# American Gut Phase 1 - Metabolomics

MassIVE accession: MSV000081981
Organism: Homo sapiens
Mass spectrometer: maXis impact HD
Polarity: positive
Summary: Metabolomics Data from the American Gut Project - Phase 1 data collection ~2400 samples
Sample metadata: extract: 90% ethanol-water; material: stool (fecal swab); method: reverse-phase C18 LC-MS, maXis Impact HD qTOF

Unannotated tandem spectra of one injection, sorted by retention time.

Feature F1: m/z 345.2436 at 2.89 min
{345.2410, 1.000}
{343.1328, 0.131}
{326.1310, 0.137}
{303.1442, 0.083}
{282.1145, 0.068}
{273.1411, 0.089}
{244.0445, 0.065}
{197.1421, 0.089}
{196.1263, 0.080}
{186.1503, 0.804}
{166.1113, 0.113}
{164.0728, 0.077}
{126.0876, 0.065}
{121.9610, 0.071}
{105.0490, 0.095}
{100.0737, 0.080}
{88.0770, 0.086}
{86.0984, 0.098}

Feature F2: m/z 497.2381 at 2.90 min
{497.2404, 0.167}
{495.2416, 1.000}
{438.2446, 0.031}
{437.2347, 0.128}

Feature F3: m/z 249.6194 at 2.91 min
{233.0701, 0.345}
{227.1012, 1.000}
{226.1480, 0.285}
{216.0630, 0.267}
{207.0515, 0.241}
{190.0751, 0.259}
{188.9307, 0.250}
{183.0690, 0.302}
{174.0835, 0.354}
{171.0306, 0.241}
{163.0616, 0.267}
{161.0662, 0.285}
{152.0581, 0.241}
{145.0180, 0.224}
{144.9738, 0.285}
{135.1210, 0.285}
{109.0990, 0.224}
{86.0956, 0.224}

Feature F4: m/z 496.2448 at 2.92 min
{496.2439, 1.000}
{439.2432, 0.047}
{438.2415, 0.064}
{437.2384, 0.424}
{437.1803, 0.028}
{334.1717, 0.031}

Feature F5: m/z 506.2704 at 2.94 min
{506.2636, 0.060}
{504.2651, 0.815}
{489.2413, 0.077}
{488.2441, 0.147}
{487.2384, 0.591}
{452.2173, 0.100}
{451.2139, 0.824}
{441.2318, 0.172}
{393.2080, 0.231}
{279.1446, 0.102}
{251.1475, 0.066}
{235.1184, 0.274}
{207.1214, 0.058}
{191.0914, 0.229}
{163.0953, 0.065}
{147.0645, 0.215}
{133.0850, 0.183}
{103.0391, 1.000}

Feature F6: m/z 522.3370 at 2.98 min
{522.3369, 0.053}
{520.3328, 0.967}
{505.3124, 0.045}
{504.3103, 0.236}
{503.3068, 1.000}
{415.2554, 0.029}
{371.2236, 0.028}
{309.1894, 0.032}
{265.1609, 0.029}
{221.1388, 0.087}
{177.1121, 0.227}
{175.0941, 0.021}
{134.0895, 0.029}
{133.0857, 0.543}
{131.0697, 0.020}
{89.0597, 0.545}
{87.0438, 0.048}

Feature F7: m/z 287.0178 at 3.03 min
{287.0138, 0.371}
{285.1207, 0.102}
{285.0209, 0.190}
{254.7849, 0.070}
{247.1022, 0.067}
{233.0740, 0.077}
{227.8673, 0.060}
{225.0855, 0.076}
{203.0684, 0.067}
{186.7804, 0.067}
{157.0103, 0.155}
{156.0110, 1.000}
{146.0397, 0.227}
{139.0523, 0.093}
{126.0853, 0.056}
{108.0410, 0.114}
{92.0494, 0.197}
{80.0522, 0.060}

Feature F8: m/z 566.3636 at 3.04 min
{566.3682, 0.052}
{564.3580, 1.000}
{549.3409, 0.035}
{548.3388, 0.170}
{547.3328, 0.679}
{503.3067, 0.025}
{327.2077, 0.022}
{221.1398, 0.051}
{177.1113, 0.132}
{133.0855, 0.365}
{89.0596, 0.314}
{87.0433, 0.032}

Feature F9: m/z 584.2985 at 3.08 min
{584.2965, 1.000}
{581.5307, 0.026}
{570.2463, 0.026}
{563.2870, 0.028}
{553.0925, 0.026}
{541.2648, 0.026}
{535.5229, 0.025}
{531.5044, 0.028}
{526.2897, 0.117}
{525.2907, 0.521}
{506.1074, 0.027}
{499.7292, 0.037}
{481.2838, 0.025}
{389.1086, 0.027}
{262.1177, 0.028}
{184.1000, 0.025}
{169.0537, 0.031}
{131.1191, 0.025}

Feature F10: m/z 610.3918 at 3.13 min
{610.3941, 0.073}
{608.3848, 1.000}
{593.3627, 0.029}
{592.3624, 0.134}
{591.3574, 0.452}
{309.1888, 0.025}
{265.1661, 0.025}
{221.1394, 0.036}
{177.1122, 0.117}
{133.0857, 0.255}
{89.0595, 0.250}
{87.0429, 0.037}

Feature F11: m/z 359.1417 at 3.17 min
{359.1452, 0.838}
{357.1655, 0.057}
{349.1505, 0.069}
{314.1008, 0.061}
{281.0945, 0.057}
{247.1804, 0.057}
{235.0130, 0.057}
{204.1365, 0.059}
{200.0918, 0.069}
{180.0281, 0.075}
{179.0376, 0.102}
{178.0338, 1.000}
{159.0893, 0.061}
{156.0889, 0.100}
{151.9865, 0.067}
{150.0359, 0.254}
{109.0791, 0.061}
{87.0982, 0.057}

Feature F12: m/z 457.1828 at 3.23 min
{438.1993, 0.281}
{438.1681, 0.129}
{420.1942, 0.142}
{394.2817, 0.123}
{345.1471, 0.142}
{333.1053, 0.331}
{332.0986, 1.000}
{314.0838, 0.328}
{303.1359, 0.435}
{297.1317, 0.214}
{269.1638, 0.117}
{257.1278, 0.533}
{229.1362, 0.142}
{221.0039, 0.126}
{203.1219, 0.129}
{180.1080, 0.126}
{136.0749, 0.123}
{86.0978, 0.126}

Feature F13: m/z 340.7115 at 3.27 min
{325.1134, 0.070}
{315.0415, 0.043}
{283.1740, 0.047}
{199.1249, 0.085}
{177.1117, 0.462}
{176.1068, 0.039}
{168.1112, 0.039}
{155.0997, 0.284}
{146.0910, 0.067}
{134.0929, 0.083}
{133.0850, 0.769}
{131.8654, 0.039}
{126.0931, 0.057}
{124.0799, 0.232}
{107.0661, 0.059}
{102.0671, 0.206}
{89.0593, 1.000}
{80.0526, 0.236}

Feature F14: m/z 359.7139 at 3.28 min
{358.1827, 0.117}
{351.7042, 0.228}
{351.1928, 0.218}
{340.7106, 0.160}
{337.1786, 0.218}
{329.1793, 0.117}
{321.1239, 0.200}
{315.1534, 0.148}
{277.0984, 0.246}
{258.9774, 0.135}
{232.1259, 0.117}
{188.1055, 0.437}
{177.1148, 0.277}
{166.0879, 0.283}
{144.0776, 0.326}
{133.0852, 0.329}
{89.0593, 1.000}
{88.0457, 0.120}

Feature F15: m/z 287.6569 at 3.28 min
{279.1540, 0.106}
{262.1544, 0.055}
{257.1226, 0.092}
{256.1229, 0.142}
{253.1402, 0.049}
{246.1263, 0.053}
{227.1978, 0.069}
{220.1129, 0.088}
{219.1139, 0.704}
{207.1147, 0.062}
{179.0672, 0.074}
{166.0860, 0.233}
{160.0988, 0.067}
{145.0433, 0.100}
{139.0998, 0.050}
{127.0203, 0.083}
{124.0749, 1.000}
{116.0501, 0.045}

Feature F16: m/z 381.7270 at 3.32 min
{373.7130, 0.322}
{373.2114, 0.655}
{362.2243, 0.151}
{329.6865, 0.102}
{254.1443, 0.201}
{232.1260, 0.243}
{221.1356, 0.177}
{210.1152, 0.449}
{188.1030, 0.449}
{177.1075, 0.341}
{166.0908, 0.838}
{155.1006, 0.164}
{146.0942, 0.083}
{144.0785, 0.398}
{133.0852, 0.507}
{90.0608, 0.085}
{89.0590, 1.000}
{80.0556, 0.083}

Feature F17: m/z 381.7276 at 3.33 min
{373.7200, 0.325}
{373.2142, 0.611}
{361.8670, 0.190}
{359.1817, 0.273}
{254.1425, 0.315}
{253.0770, 0.193}
{232.1313, 0.264}
{221.1426, 0.280}
{210.1165, 0.386}
{188.1034, 0.502}
{177.1121, 0.437}
{175.0939, 0.260}
{173.0817, 0.241}
{166.0879, 0.594}
{144.0787, 0.344}
{133.0849, 1.000}
{103.0339, 0.190}
{89.0595, 0.859}

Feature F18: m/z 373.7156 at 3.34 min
{352.3258, 0.174}
{232.1307, 0.220}
{221.1446, 0.246}
{210.1182, 0.526}
{209.0779, 0.133}
{200.9347, 0.125}
{178.0314, 0.523}
{177.1120, 0.216}
{173.0074, 0.129}
{167.0913, 0.121}
{166.0872, 0.348}
{155.0970, 0.121}
{144.0780, 0.621}
{134.0899, 0.117}
{133.0856, 0.519}
{102.0645, 0.140}
{90.0635, 0.125}
{89.0599, 1.000}

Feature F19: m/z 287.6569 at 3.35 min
{279.1515, 0.068}
{262.1598, 0.052}
{257.1190, 0.064}
{256.1224, 0.412}
{239.0819, 0.107}
{220.1148, 0.182}
{219.1117, 0.666}
{217.1195, 0.103}
{195.0816, 0.052}
{192.1025, 0.068}
{170.0619, 0.063}
{166.0863, 0.344}
{159.0948, 0.092}
{145.0410, 0.092}
{127.0226, 0.058}
{124.0755, 1.000}
{120.0455, 0.051}
{96.0803, 0.061}

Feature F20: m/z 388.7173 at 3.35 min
{386.4773, 0.302}
{380.1973, 0.588}
{354.2327, 0.403}
{348.2167, 0.277}
{339.0701, 0.260}
{294.8804, 0.294}
{285.1224, 0.336}
{254.1472, 0.252}
{232.1370, 0.681}
{218.0516, 0.277}
{205.1244, 0.386}
{195.0945, 0.286}
{183.0888, 0.319}
{178.0294, 1.000}
{150.0399, 0.294}
{103.0751, 0.613}
{103.0377, 0.815}
{89.0600, 0.933}

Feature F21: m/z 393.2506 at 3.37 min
{391.6950, 0.153}
{391.1927, 0.308}
{384.7456, 0.157}
{243.1497, 0.139}
{221.1351, 0.214}
{210.1221, 0.216}
{199.1267, 0.168}
{188.1046, 0.216}
{177.1119, 0.684}
{166.0882, 0.148}
{155.0991, 0.198}
{146.0933, 0.151}
{144.0768, 0.144}
{134.0925, 0.097}
{133.0858, 0.946}
{124.0788, 0.088}
{102.0687, 0.127}
{89.0596, 1.000}

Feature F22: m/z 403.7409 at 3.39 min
{395.7290, 0.166}
{395.2263, 0.277}
{384.2386, 0.285}
{276.1517, 0.141}
{265.1620, 0.154}
{254.1377, 0.264}
{232.1298, 0.264}
{221.1389, 0.174}
{210.1161, 0.219}
{199.1255, 0.146}
{188.1060, 0.217}
{177.1121, 0.625}
{166.0939, 0.343}
{144.0754, 0.531}
{133.0852, 0.884}
{131.0663, 0.141}
{103.0378, 0.219}
{89.0594, 1.000}

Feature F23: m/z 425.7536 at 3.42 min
{417.7425, 0.285}
{417.2388, 0.714}
{415.2578, 0.120}
{406.7566, 0.142}
{406.2515, 0.203}
{276.1541, 0.170}
{254.1441, 0.147}
{243.1496, 0.162}
{233.0644, 0.148}
{232.1268, 0.198}
{221.1362, 0.187}
{210.1154, 0.342}
{188.1030, 0.493}
{177.1127, 0.337}
{166.0910, 0.663}
{144.0770, 0.348}
{133.0845, 0.870}
{89.0595, 1.000}

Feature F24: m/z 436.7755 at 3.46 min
{435.2680, 0.090}
{435.2225, 0.459}
{428.2727, 0.155}
{329.8717, 0.076}
{314.1639, 0.098}
{265.1625, 0.079}
{243.1547, 0.086}
{232.1306, 0.128}
{221.1411, 0.239}
{199.1268, 0.206}
{188.1066, 0.119}
{177.1119, 0.669}
{166.0896, 0.284}
{155.0999, 0.382}
{134.0893, 0.130}
{133.0873, 1.000}
{113.0580, 0.068}
{89.0597, 0.982}

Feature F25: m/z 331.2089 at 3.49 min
{331.2090, 1.000}
{329.1951, 0.191}
{315.1660, 0.038}
{303.2318, 0.024}
{289.0145, 0.022}
{288.1606, 0.035}
{275.0538, 0.033}
{258.1122, 0.024}
{256.1629, 0.032}
{255.1112, 0.049}
{249.0527, 0.024}
{248.0510, 0.026}
{222.0067, 0.024}
{193.0707, 0.024}
{171.1579, 0.023}
{169.0716, 0.023}
{168.1101, 0.033}
{113.0598, 0.030}

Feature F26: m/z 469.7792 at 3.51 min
{461.2653, 0.813}
{459.2886, 0.201}
{458.7986, 0.195}
{450.2736, 0.239}
{254.1403, 0.338}
{239.1432, 0.148}
{232.1309, 0.242}
{210.1165, 0.624}
{188.1042, 0.352}
{182.0800, 0.143}
{178.1098, 0.168}
{177.1117, 0.684}
{166.0896, 0.640}
{155.0989, 0.316}
{144.0782, 0.165}
{133.0849, 1.000}
{89.0591, 0.893}
{87.0460, 0.195}

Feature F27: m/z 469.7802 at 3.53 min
{467.1507, 0.282}
{462.2793, 0.110}
{461.7638, 0.220}
{461.2626, 0.251}
{458.7903, 0.150}
{450.2728, 0.187}
{417.2327, 0.117}
{254.1344, 0.126}
{243.1709, 0.132}
{232.1346, 0.154}
{221.1384, 0.128}
{210.1195, 0.198}
{188.1044, 0.368}
{177.1100, 0.132}
{166.0884, 0.119}
{144.0747, 0.119}
{133.0853, 0.965}
{89.0593, 1.000}

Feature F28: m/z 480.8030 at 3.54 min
{479.2521, 0.414}
{472.2933, 0.129}
{265.1704, 0.084}
{243.1520, 0.083}
{221.1402, 0.352}
{199.1257, 0.289}
{188.1085, 0.090}
{177.1115, 0.663}
{175.0941, 0.067}
{166.0887, 0.084}
{155.1000, 0.156}
{146.0906, 0.086}
{144.0791, 0.275}
{136.0740, 0.070}
{133.0842, 1.000}
{124.0800, 0.103}
{89.0603, 0.805}
{87.0425, 0.068}

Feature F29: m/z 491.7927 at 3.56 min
{483.7807, 0.284}
{483.2772, 0.655}
{481.3041, 0.206}
{480.8029, 0.304}
{473.2932, 0.104}
{309.1907, 0.092}
{254.1435, 0.118}
{237.0740, 0.106}
{232.1251, 0.151}
{221.1377, 0.157}
{210.1192, 0.129}
{188.1009, 0.157}
{177.1089, 0.204}
{175.1013, 0.125}
{166.0925, 0.182}
{155.0982, 0.092}
{133.0849, 1.000}
{89.0601, 0.949}

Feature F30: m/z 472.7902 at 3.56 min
{457.7685, 0.086}
{289.1630, 0.084}
{237.1044, 0.088}
{221.1361, 0.394}
{200.1256, 0.106}
{199.1197, 0.142}
{191.0924, 0.088}
{180.1011, 0.075}
{178.1158, 0.075}
{177.1125, 0.929}
{155.0970, 0.325}
{133.0848, 0.871}
{124.0789, 0.291}
{113.0593, 0.103}
{102.0675, 0.317}
{89.0597, 1.000}
{87.0426, 0.287}
{80.0552, 0.162}

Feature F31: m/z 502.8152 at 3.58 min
{502.8148, 0.083}
{501.2593, 0.287}
{309.1972, 0.075}
{265.1686, 0.085}
{254.1443, 0.129}
{243.1545, 0.191}
{232.1272, 0.110}
{221.1389, 0.350}
{210.1161, 0.103}
{199.1258, 0.160}
{188.1026, 0.132}
{177.1122, 0.648}
{166.0902, 0.259}
{155.0993, 0.098}
{144.0776, 0.140}
{134.0867, 0.081}
{133.0857, 1.000}
{89.0598, 0.601}

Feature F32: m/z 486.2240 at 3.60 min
{486.2216, 0.265}
{484.3013, 0.078}
{361.1374, 0.036}
{351.1437, 0.062}
{350.1429, 0.163}
{349.1382, 1.000}
{346.1468, 0.069}
{345.1451, 0.310}
{331.1299, 0.023}
{304.1174, 0.048}
{289.1147, 0.038}
{244.0951, 0.023}
{221.1365, 0.025}
{188.1076, 0.021}
{182.0807, 0.082}
{168.0653, 0.084}
{138.0903, 0.159}
{133.0838, 0.028}

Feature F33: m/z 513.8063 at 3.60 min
{511.2230, 0.119}
{511.1777, 0.133}
{505.7922, 0.304}
{505.2942, 0.606}
{503.3303, 0.121}
{494.3004, 0.207}
{309.1808, 0.147}
{265.1644, 0.217}
{254.1425, 0.370}
{243.1523, 0.123}
{232.1295, 0.219}
{221.1334, 0.173}
{188.1028, 0.304}
{177.1115, 0.268}
{166.0891, 0.465}
{144.0768, 0.278}
{133.0847, 0.770}
{89.0597, 1.000}

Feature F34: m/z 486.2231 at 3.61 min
{486.2195, 0.293}
{484.2955, 0.106}
{361.1367, 0.031}
{350.1412, 0.230}
{349.1399, 1.000}
{346.1463, 0.055}
{345.1430, 0.355}
{331.1214, 0.026}
{304.1221, 0.035}
{289.1154, 0.045}
{286.1154, 0.031}
{182.0816, 0.105}
{180.1047, 0.032}
{168.0640, 0.099}
{162.0894, 0.026}
{138.0918, 0.118}
{133.0835, 0.030}
{124.0747, 0.036}

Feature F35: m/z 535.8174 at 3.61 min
{535.8119, 0.601}
{533.3425, 0.178}
{527.8050, 0.335}
{527.3140, 0.737}
{525.3264, 0.295}
{524.8333, 0.287}
{516.3287, 0.279}
{505.2936, 0.183}
{254.1411, 0.279}
{230.1560, 0.189}
{210.1192, 0.399}
{188.1033, 0.367}
{177.1140, 0.529}
{166.0895, 0.194}
{144.0781, 0.207}
{133.0844, 0.689}
{131.0660, 0.165}
{89.0590, 1.000}

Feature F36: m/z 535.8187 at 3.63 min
{535.8175, 0.720}
{533.8442, 0.170}
{533.3474, 0.188}
{527.8163, 0.376}
{527.3014, 0.357}
{525.3280, 0.158}
{524.8270, 0.209}
{519.2560, 0.161}
{276.1565, 0.240}
{254.1424, 0.198}
{210.1163, 0.399}
{199.1213, 0.178}
{193.0486, 0.484}
{188.1037, 0.244}
{177.1119, 0.499}
{166.0927, 0.389}
{133.0858, 1.000}
{89.0591, 0.822}

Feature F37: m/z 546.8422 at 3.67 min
{545.2881, 0.394}
{276.1555, 0.060}
{265.1660, 0.112}
{254.1405, 0.141}
{243.1506, 0.094}
{232.1309, 0.090}
{221.1402, 0.239}
{210.1178, 0.074}
{199.1226, 0.120}
{188.1013, 0.125}
{177.1118, 0.454}
{168.1080, 0.097}
{166.0904, 0.209}
{155.1004, 0.136}
{144.0778, 0.129}
{133.0854, 1.000}
{102.0681, 0.093}
{89.0591, 0.678}

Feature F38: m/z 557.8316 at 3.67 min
{557.8309, 1.000}
{556.2149, 0.193}
{555.3644, 0.405}
{549.8162, 0.543}
{549.3212, 0.715}
{547.3451, 0.332}
{546.8433, 0.264}
{276.1570, 0.182}
{256.1551, 0.182}
{232.1289, 0.408}
{219.1118, 0.397}
{210.1178, 0.571}
{199.1256, 0.160}
{188.1022, 0.201}
{177.1124, 0.894}
{133.0856, 0.633}
{124.0794, 0.179}
{89.0602, 0.802}

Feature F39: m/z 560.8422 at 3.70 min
{420.1565, 0.091}
{327.2016, 0.085}
{271.0747, 0.164}
{265.1669, 0.201}
{243.1560, 0.099}
{232.1233, 0.089}
{221.1358, 0.230}
{219.1153, 0.141}
{199.1267, 0.250}
{193.0485, 0.101}
{177.1113, 0.778}
{156.1032, 0.089}
{155.1001, 0.173}
{133.0850, 1.000}
{125.0228, 0.107}
{102.0675, 0.117}
{89.0587, 0.770}
{80.0535, 0.149}

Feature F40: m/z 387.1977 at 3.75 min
{387.1957, 1.000}
{365.2180, 0.084}
{363.6908, 0.079}
{347.1331, 0.079}
{321.8679, 0.067}
{305.1506, 0.084}
{267.1722, 0.072}
{264.0841, 0.117}
{262.1916, 0.122}
{258.1290, 0.069}
{224.0694, 0.065}
{177.1049, 0.067}
{147.0928, 0.067}
{143.0020, 0.067}
{120.0791, 0.129}
{89.0551, 0.127}
{83.0782, 0.084}
{83.0496, 0.065}

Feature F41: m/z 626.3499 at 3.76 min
{626.3507, 0.428}
{624.3784, 0.157}
{624.3171, 0.041}
{624.0303, 0.230}
{623.8732, 0.243}
{623.0324, 1.000}
{615.8619, 0.064}
{615.3597, 0.049}
{247.9347, 0.036}
{245.9385, 0.060}
{221.1359, 0.062}
{210.1126, 0.050}
{193.0502, 0.070}
{177.1100, 0.072}
{166.0905, 0.077}
{149.0264, 0.043}
{133.0852, 0.102}
{89.0597, 0.066}

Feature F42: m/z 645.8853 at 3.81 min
{645.8797, 0.748}
{644.0177, 0.180}
{643.9069, 0.164}
{643.4023, 0.200}
{637.8683, 0.209}
{637.3867, 0.191}
{635.3916, 0.281}
{634.8939, 0.559}
{298.1696, 0.236}
{221.1358, 0.457}
{210.1139, 0.167}
{199.1233, 0.171}
{177.1128, 0.563}
{166.0881, 0.182}
{133.0848, 1.000}
{124.0803, 0.191}
{103.0418, 0.212}
{89.0598, 0.935}

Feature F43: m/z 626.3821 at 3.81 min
{624.3835, 0.036}
{624.3389, 0.052}
{624.0320, 0.351}
{623.0314, 1.000}
{622.0402, 0.060}
{541.0023, 0.077}
{540.0101, 0.035}
{350.9685, 0.045}
{332.9557, 0.037}
{290.9337, 0.038}
{247.9305, 0.039}
{246.9228, 0.043}
{245.9359, 0.070}
{221.1375, 0.041}
{177.1117, 0.033}
{155.0998, 0.034}
{133.0840, 0.156}
{89.0594, 0.107}

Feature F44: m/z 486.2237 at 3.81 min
{486.2208, 1.000}
{484.2983, 0.661}
{468.2160, 0.282}
{350.1432, 0.121}
{349.1403, 0.415}
{346.1491, 0.093}
{345.1433, 0.454}
{305.1223, 0.079}
{304.1201, 0.130}
{303.1684, 0.092}
{303.1327, 0.099}
{295.1305, 0.161}
{192.1003, 0.441}
{168.0665, 0.110}
{164.1049, 0.148}
{139.0919, 0.111}
{138.0903, 0.272}
{133.0871, 0.092}

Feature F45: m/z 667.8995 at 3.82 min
{667.8994, 1.000}
{665.9264, 0.289}
{665.4159, 0.204}
{659.8887, 0.181}
{659.3827, 0.247}
{657.4089, 0.231}
{656.9085, 0.172}
{309.1831, 0.110}
{276.1528, 0.089}
{237.0754, 0.100}
{221.1359, 0.212}
{221.0980, 0.083}
{193.0507, 0.237}
{180.1015, 0.119}
{177.1117, 0.374}
{144.0731, 0.127}
{133.0853, 0.538}
{89.0596, 0.491}

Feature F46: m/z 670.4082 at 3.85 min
{668.9014, 0.277}
{667.9020, 0.853}
{659.3950, 0.369}
{309.1880, 0.136}
{290.1226, 0.130}
{254.1472, 0.156}
{245.0943, 0.136}
{221.1443, 0.333}
{195.0957, 0.174}
{193.0493, 0.233}
{177.1089, 0.460}
{166.0888, 0.139}
{155.0964, 0.401}
{134.0887, 0.192}
{133.0850, 0.906}
{131.0785, 0.136}
{89.0591, 1.000}
{87.0417, 0.183}

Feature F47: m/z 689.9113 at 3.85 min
{689.9112, 1.000}
{687.9313, 0.563}
{687.4319, 0.506}
{686.3361, 0.123}
{683.3396, 0.129}
{681.8986, 0.142}
{681.3926, 0.184}
{679.4269, 0.202}
{622.0144, 0.148}
{408.6776, 0.133}
{397.2437, 0.154}
{276.1595, 0.205}
{219.1279, 0.133}
{177.1123, 0.708}
{175.0945, 0.145}
{144.0773, 0.187}
{133.0847, 0.750}
{89.0589, 0.557}

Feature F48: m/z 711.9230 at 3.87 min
{711.9262, 1.000}
{709.9637, 0.099}
{709.4505, 0.408}
{709.3871, 0.113}
{703.8958, 0.154}
{703.4089, 0.124}
{701.4321, 0.157}
{303.1334, 0.090}
{253.1221, 0.090}
{221.1388, 0.242}
{210.1203, 0.122}
{193.0477, 0.117}
{186.1953, 0.092}
{178.1150, 0.097}
{177.1125, 0.161}
{144.0774, 0.131}
{133.0858, 0.366}
{89.0590, 0.288}

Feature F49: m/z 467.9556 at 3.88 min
{466.2916, 0.120}
{435.2552, 0.163}
{265.1669, 0.138}
{232.1297, 0.103}
{221.1402, 0.310}
{215.1253, 0.219}
{210.1175, 0.117}
{199.1261, 0.137}
{188.1046, 0.159}
{177.1125, 0.596}
{166.0902, 0.213}
{155.1006, 0.266}
{146.0921, 0.198}
{144.0742, 0.230}
{133.0854, 1.000}
{124.0800, 0.184}
{89.0596, 0.868}
{80.0536, 0.178}

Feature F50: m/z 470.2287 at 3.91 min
{470.2297, 0.773}
{468.3031, 0.163}
{424.2378, 0.056}
{346.1488, 0.342}
{345.1439, 1.000}
{344.1837, 0.058}
{318.1563, 0.093}
{291.1131, 0.053}
{243.1536, 0.064}
{224.0915, 0.051}
{215.1254, 0.072}
{213.1054, 0.074}
{188.1050, 0.091}
{180.0997, 0.062}
{177.1105, 0.242}
{133.0834, 0.059}
{131.0702, 0.049}
{89.0596, 0.420}

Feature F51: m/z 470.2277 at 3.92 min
{470.2281, 0.356}
{468.3077, 0.055}
{412.6721, 0.038}
{346.1475, 0.165}
{345.1468, 1.000}
{317.1517, 0.052}
{301.1606, 0.034}
{291.1818, 0.034}
{267.1170, 0.056}
{239.1200, 0.035}
{196.0458, 0.034}
{180.1069, 0.040}
{168.1077, 0.037}
{166.0875, 0.044}
{144.0700, 0.036}
{133.0831, 0.048}
{120.0814, 0.036}
{102.0677, 0.039}

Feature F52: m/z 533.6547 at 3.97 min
{524.2640, 0.093}
{276.1545, 0.142}
{254.1451, 0.137}
{221.1423, 0.182}
{199.1266, 0.220}
{188.1053, 0.206}
{181.0782, 0.096}
{177.1109, 0.758}
{173.0798, 0.113}
{168.1072, 0.110}
{166.0881, 0.230}
{161.1136, 0.096}
{155.0961, 0.269}
{144.0774, 0.125}
{133.0848, 1.000}
{124.0797, 0.202}
{102.0685, 0.154}
{89.0592, 0.576}

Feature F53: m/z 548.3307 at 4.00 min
{243.1591, 0.126}
{221.1364, 0.144}
{212.1309, 0.073}
{199.1283, 0.111}
{190.1172, 0.082}
{188.1118, 0.112}
{177.1107, 0.850}
{168.1050, 0.073}
{166.0893, 0.105}
{155.1006, 0.213}
{146.0911, 0.085}
{144.0779, 0.102}
{133.0855, 1.000}
{131.0695, 0.082}
{124.0820, 0.129}
{102.0661, 0.274}
{89.0592, 0.948}
{87.0459, 0.200}

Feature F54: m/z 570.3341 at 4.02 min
{570.3262, 0.250}
{564.9940, 0.148}
{563.3495, 0.148}
{503.3053, 0.155}
{397.2390, 0.153}
{296.1964, 0.159}
{265.1669, 0.221}
{232.1272, 0.226}
{221.1373, 0.358}
{210.1239, 0.215}
{199.1229, 0.177}
{188.1028, 0.330}
{177.1108, 0.597}
{166.0904, 0.496}
{155.0982, 0.345}
{146.0935, 0.186}
{133.0854, 1.000}
{89.0595, 0.852}

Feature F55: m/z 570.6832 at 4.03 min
{353.2131, 0.128}
{257.8148, 0.145}
{232.1293, 0.304}
{221.1381, 0.289}
{199.1268, 0.275}
{188.1064, 0.262}
{179.1262, 0.136}
{177.1107, 0.333}
{166.0942, 0.235}
{164.1066, 0.125}
{155.0995, 0.181}
{146.0991, 0.197}
{144.0739, 0.123}
{133.0854, 1.000}
{124.0818, 0.201}
{102.0683, 0.322}
{90.0646, 0.136}
{89.0590, 0.734}

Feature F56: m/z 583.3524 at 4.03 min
{579.3255, 0.136}
{449.7391, 0.141}
{324.1469, 0.148}
{265.1600, 0.191}
{243.1563, 0.193}
{232.1329, 0.332}
{221.1380, 0.236}
{199.1263, 0.286}
{188.1037, 0.164}
{177.1096, 0.343}
{166.0884, 0.157}
{155.0998, 0.189}
{144.0781, 0.336}
{133.0851, 1.000}
{124.0809, 0.143}
{102.0674, 0.332}
{89.0592, 0.591}
{87.0423, 0.180}

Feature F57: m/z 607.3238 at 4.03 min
{607.3229, 0.985}
{605.7642, 0.109}
{605.3027, 0.278}
{482.2302, 0.124}
{464.2208, 0.111}
{411.2434, 0.139}
{359.1809, 0.308}
{358.1791, 0.390}
{319.1604, 0.120}
{317.1483, 0.313}
{315.1299, 0.124}
{304.1741, 0.113}
{303.1748, 0.379}
{301.1539, 0.565}
{257.1256, 0.163}
{180.1008, 1.000}
{133.0851, 0.210}
{124.0744, 0.199}

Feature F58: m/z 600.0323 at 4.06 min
{598.0089, 0.142}
{353.2047, 0.150}
{254.1436, 0.213}
{234.8111, 0.127}
{232.1308, 0.159}
{221.1369, 0.422}
{199.1243, 0.281}
{178.1163, 0.139}
{177.1107, 0.153}
{166.0891, 0.198}
{144.0782, 0.139}
{135.1053, 0.161}
{133.0846, 1.000}
{124.0785, 0.255}
{113.0581, 0.136}
{102.0678, 0.215}
{89.0586, 0.791}
{87.0450, 0.224}

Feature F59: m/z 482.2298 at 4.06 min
{482.2237, 0.667}
{480.2979, 0.235}
{479.3079, 0.189}
{399.3470, 0.253}
{381.3342, 0.509}
{380.3333, 0.202}
{360.1647, 0.245}
{359.1607, 1.000}
{358.1568, 0.373}
{331.1756, 0.128}
{330.1614, 0.161}
{299.1377, 0.202}
{272.1510, 0.202}
{271.1421, 0.128}
{226.1060, 0.123}
{211.1252, 0.245}
{199.1315, 0.120}
{133.0861, 0.212}

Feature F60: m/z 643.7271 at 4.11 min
{504.2080, 0.149}
{481.2593, 0.120}
{475.1960, 0.136}
{435.2147, 0.120}
{397.2615, 0.117}
{359.1589, 0.136}
{358.1632, 0.149}
{352.1621, 0.120}
{276.1529, 0.146}
{265.1629, 0.120}
{221.1434, 0.123}
{197.0851, 0.111}
{194.0530, 0.152}
{178.1163, 0.171}
{177.1096, 0.687}
{146.0989, 0.139}
{133.0849, 1.000}
{89.0580, 0.690}
